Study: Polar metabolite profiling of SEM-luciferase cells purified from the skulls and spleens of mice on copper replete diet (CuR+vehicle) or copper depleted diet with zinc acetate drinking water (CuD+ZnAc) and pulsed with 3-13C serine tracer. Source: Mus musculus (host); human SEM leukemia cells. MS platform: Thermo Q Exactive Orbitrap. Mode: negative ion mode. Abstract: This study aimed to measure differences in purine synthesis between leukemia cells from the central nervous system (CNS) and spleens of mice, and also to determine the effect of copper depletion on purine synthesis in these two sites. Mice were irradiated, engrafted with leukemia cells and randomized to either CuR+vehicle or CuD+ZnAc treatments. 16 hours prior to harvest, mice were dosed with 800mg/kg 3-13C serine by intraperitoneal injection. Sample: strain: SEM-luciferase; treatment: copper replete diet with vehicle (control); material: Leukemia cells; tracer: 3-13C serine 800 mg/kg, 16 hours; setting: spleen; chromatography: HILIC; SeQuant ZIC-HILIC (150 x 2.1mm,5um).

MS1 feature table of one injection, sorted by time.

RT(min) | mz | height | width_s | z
2.33 | 194.083 | 4.3e5 | 17 | -
2.33 | 137.061 | 3.5e5 | 14 | -
2.33 | 227.141 | 3.4e5 | 14 | -
2.33 | 213.150 | 3.1e5 | 5 | -
2.33 | 548.967 | 3.0e5 | 7 | -
2.33 | 336.021 | 2.8e5 | 9 | -
2.33 | 71.014 | 2.2e5 | 9 | -
2.35 | 241.120 | 1.6e6 | 15 | -
2.35 | 192.067 | 5.9e5 | 15 | -
2.35 | 197.083 | 3.7e5 | 19 | -
2.35 | 165.067 | 3.6e5 | 18 | -
2.35 | 275.104 | 3.6e5 | 16 | -
2.37 | 179.000 | 1.1e6 | 16 | -
2.37 | 178.982 | 5.0e5 | 14 | -
2.39 | 137.025 | 9.4e5 | 16 | -
2.39 | 118.030 | 3.5e5 | 25 | -
2.39 | 96.960 | 2.8e5 | 8 | -
2.41 | 381.982 | 8.7e5 | 10 | -
2.41 | 159.103 | 7.3e5 | 21 | -
2.41 | 131.072 | 5.8e5 | 15 | -
2.41 | 203.093 | 3.5e5 | 14 | -
2.41 | 225.982 | 3.3e5 | 10 | -
2.41 | 164.997 | 3.1e5 | 13 | -
2.41 | 167.108 | 2.6e5 | 8 | -
2.41 | 144.111 | 2.5e5 | 8 | -
2.41 | 773.539 | 2.4e5 | 8 | -
2.43 | 101.061 | 1.4e6 | 18 | -
2.43 | 178.984 | 1.4e6 | 21 | -
2.43 | 180.996 | 9.6e5 | 41 | -
2.43 | 468.954 | 3.8e5 | 21 | -
2.43 | 289.030 | 3.0e5 | 14 | -
2.45 | 179.001 | 1.6e6 | 19 | -
2.45 | 185.987 | 3.3e5 | 13 | -
2.45 | 112.988 | 2.6e5 | 9 | -
2.45 | 457.267 | 1.8e5 | 6 | -
2.46 | 151.040 | 5.6e5 | 17 | -
2.46 | 182.987 | 3.6e5 | 7 | -
2.46 | 210.023 | 3.4e5 | 9 | -
2.46 | 155.072 | 3.1e5 | 36 | -
2.46 | 221.003 | 3.1e5 | 22 | -
2.46 | 299.260 | 2.5e5 | 14 | -
2.46 | 293.140 | 2.2e5 | 7 | -
2.48 | 407.003 | 7.1e5 | 19 | -
2.48 | 148.988 | 4.7e5 | 21 | -
2.48 | 178.978 | 3.5e5 | 23 | -
2.48 | 86.025 | 3.5e5 | 18 | -
2.48 | 179.072 | 3.3e5 | 17 | -
2.48 | 123.902 | 2.8e5 | 14 | -
2.48 | 93.035 | 2.5e5 | 13 | -
2.48 | 124.003 | 2.5e5 | 8 | -
2.48 | 147.017 | 2.0e5 | 8 | -
2.50 | 126.012 | 2.9e6 | 13 | -
2.50 | 261.938 | 2.4e6 | 13 | -
2.50 | 110.991 | 2.3e6 | 7 | -
2.50 | 128.009 | 1.0e6 | 13 | -
2.50 | 85.004 | 8.2e5 | 21 | -
2.50 | 413.943 | 7.4e5 | 15 | -
2.50 | 122.003 | 6.8e5 | 40 | -
2.50 | 149.001 | 5.8e5 | 13 | -
2.50 | 415.009 | 5.6e5 | 16 | -
2.50 | 122.025 | 5.5e5 | 46 | -
2.50 | 310.004 | 4.6e5 | 7 | -
2.50 | 188.093 | 3.8e5 | 14 | -
2.50 | 196.007 | 3.5e5 | 26 | -
2.50 | 132.987 | 2.7e5 | 13 | -
2.50 | 114.056 | 2.6e5 | 9 | -
2.50 | 151.001 | 2.4e5 | 8 | -
2.52 | 181.992 | 1.5e6 | 48 | -
2.52 | 115.040 | 1.1e6 | 17 | -
2.52 | 143.072 | 5.4e5 | 46 | -
2.52 | 805.585 | 3.0e5 | 25 | -
2.52 | 812.549 | 2.7e5 | 7 | -
2.54 | 138.986 | 4.3e6 | 7 | -
2.54 | 151.006 | 1.0e6 | 38 | -
2.54 | 151.998 | 7.9e5 | 36 | -
2.54 | 765.575 | 2.9e5 | 19 | -
2.56 | 179.001 | 1.7e6 | 23 | -
2.56 | 165.997 | 8.6e5 | 46 | -
2.56 | 113.025 | 3.8e5 | 16 | -
2.56 | 251.096 | 3.7e5 | 9 | -
2.56 | 423.028 | 3.4e5 | 10 | -
2.56 | 229.145 | 2.9e5 | 23 | -
2.56 | 746.517 | 2.6e5 | 9 | -
2.56 | 179.010 | 2.4e5 | 13 | -
2.58 | 397.948 | 4.2e6 | 19 | -
2.58 | 91.022 | 2.5e6 | 10 | -
2.58 | 121.983 | 9.4e5 | 42 | -
2.58 | 186.114 | 7.0e5 | 17 | -
2.58 | 178.051 | 6.6e5 | 13 | -
2.58 | 158.083 | 6.5e5 | 21 | -
2.58 | 384.964 | 6.4e5 | 16 | -
2.58 | 896.605 | 4.3e5 | 26 | -
2.58 | 138.990 | 4.1e5 | 29 | -
2.58 | 142.051 | 3.1e5 | 9 | -
2.58 | 84.009 | 2.9e5 | 26 | -
2.58 | 71.890 | 2.6e5 | 8 | -
2.58 | 298.142 | 2.5e5 | 10 | -
2.60 | 195.004 | 3.3e6 | 53 | -
2.60 | 224.978 | 3.3e6 | 39 | -
2.60 | 179.003 | 7.0e5 | 13 | -
2.60 | 179.057 | 6.9e5 | 26 | -
2.60 | 337.332 | 6.0e5 | 52 | -
2.60 | 173.018 | 5.8e5 | 36 | -
2.60 | 214.145 | 3.3e5 | 9 | -
2.60 | 283.192 | 2.3e5 | 13 | -
2.62 | 821.579 | 1.9e6 | 78 | -
2.62 | 133.017 | 7.5e5 | 37 | -
2.62 | 165.989 | 4.6e5 | 22 | -
2.62 | 341.197 | 3.9e5 | 23 | -
2.64 | 794.560 | 6.5e5 | 39 | -
2.64 | 310.175 | 2.9e5 | 11 | -
2.66 | 179.989 | 1.4e6 | 50 | -
2.66 | 179.976 | 6.2e5 | 41 | -
2.66 | 122.995 | 5.9e5 | 33 | -
2.66 | 288.110 | 5.5e5 | 18 | -
2.66 | 148.988 | 5.3e5 | 7 | -
2.66 | 150.998 | 4.0e5 | 24 | -
2.66 | 178.930 | 3.6e5 | 25 | -
2.66 | 116.014 | 3.3e5 | 18 | -
2.67 | 83.014 | 2.3e6 | 11 | -
2.67 | 166.985 | 2.2e6 | 46 | -
2.67 | 368.967 | 8.5e5 | 13 | -
2.67 | 200.003 | 7.3e5 | 18 | -
2.67 | 480.892 | 4.0e5 | 8 | -
2.67 | 227.104 | 3.5e5 | 9 | -
2.67 | 213.982 | 2.9e5 | 10 | -
2.69 | 123.999 | 1.1e6 | 16 | -
2.69 | 462.902 | 4.5e5 | 9 | -
2.71 | 165.993 | 3.7e6 | 44 | -
2.71 | 150.990 | 3.5e6 | 44 | -
2.71 | 176.039 | 1.5e6 | 17 | -
2.71 | 442.933 | 1.4e6 | 22 | -
2.71 | 399.944 | 7.4e5 | 23 | -
2.71 | 135.003 | 7.1e5 | 40 | -
2.71 | 170.010 | 4.6e5 | 11 | -
2.71 | 153.975 | 3.4e5 | 7 | -
2.73 | 120.009 | 2.4e6 | 41 | -
2.73 | 202.109 | 1.9e6 | 21 | -
2.73 | 179.992 | 1.4e6 | 42 | -
2.73 | 241.084 | 9.1e5 | 11 | -
2.73 | 392.987 | 8.3e5 | 18 | -
2.73 | 125.036 | 7.5e5 | 10 | -
2.73 | 130.018 | 5.0e5 | 39 | -
2.75 | 139.989 | 2.2e6 | 7 | -
2.75 | 96.999 | 1.2e6 | 45 | -
2.75 | 400.122 | 5.0e5 | 13 | -
2.75 | 78.011 | 3.7e5 | 26 | -
2.77 | 260.923 | 2.6e6 | 19 | -
2.77 | 117.056 | 1.2e6 | 18 | -
2.77 | 137.036 | 8.2e5 | 14 | -
2.77 | 301.996 | 6.0e5 | 8 | -
2.77 | 170.992 | 5.8e5 | 19 | -
2.77 | 174.998 | 4.8e5 | 33 | -
2.79 | 112.987 | 4.4e6 | 6 | -
2.79 | 848.604 | 9.7e5 | 72 | -
2.79 | 368.976 | 6.1e5 | 11 | -
2.79 | 193.992 | 6.1e5 | 7 | -
2.79 | 187.965 | 5.5e5 | 5 | -
2.81 | 183.067 | 1.1e6 | 13 | -
2.81 | 149.000 | 5.9e5 | 14 | -
2.83 | 448.920 | 2.7e6 | 14 | -
2.83 | 287.998 | 2.1e6 | 14 | -
2.83 | 140.972 | 1.1e6 | 9 | -
2.83 | 153.988 | 7.7e5 | 13 | -
2.83 | 105.976 | 7.6e5 | 6 | -
2.85 | 261.959 | 3.8e6 | 26 | 1
2.85 | 151.964 | 3.5e6 | 18 | -
2.85 | 199.949 | 2.3e6 | 24 | -
2.85 | 139.964 | 1.7e6 | 16 | -
2.85 | 190.970 | 1.7e6 | 16 | -
2.85 | 216.934 | 1.6e6 | 13 | -
2.85 | 308.960 | 1.2e6 | 7 | -
2.85 | 94.996 | 1.1e6 | 10 | -
2.85 | 414.921 | 1.0e6 | 17 | -
2.85 | 202.952 | 6.6e5 | 10 | -
2.85 | 149.994 | 6.1e5 | 32 | -
2.85 | 137.982 | 5.6e5 | 8 | -
2.85 | 199.961 | 5.5e5 | 19 | -
2.87 | 108.975 | 4.4e6 | 22 | -
2.87 | 92.014 | 3.7e6 | 31 | -
2.87 | 430.929 | 2.4e6 | 17 | -
2.87 | 168.967 | 2.0e6 | 28 | -
2.87 | 121.041 | 1.5e6 | 9 | -
2.87 | 855.889 | 1.3e6 | 7 | -
2.87 | 293.953 | 8.6e5 | 11 | -
2.87 | 221.022 | 7.5e5 | 38 | -
2.88 | 185.961 | 2.5e6 | 22 | -
2.88 | 155.963 | 2.1e6 | 22 | -
2.88 | 79.019 | 1.8e6 | 18 | -
2.88 | 127.968 | 7.2e5 | 9 | -
2.90 | 128.964 | 4.0e6 | 15 | -
2.90 | 340.954 | 3.9e6 | 11 | -
2.90 | 302.967 | 2.3e6 | 22 | -
2.90 | 107.014 | 1.5e6 | 14 | -
2.90 | 490.882 | 1.3e6 | 11 | -
2.90 | 143.959 | 1.3e6 | 15 | -
2.90 | 127.981 | 1.2e6 | 6 | -
2.90 | 182.484 | 1.0e6 | 15 | -
2.90 | 212.974 | 1.0e6 | 6 | -
2.92 | 384.944 | 2.5e6 | 17 | -
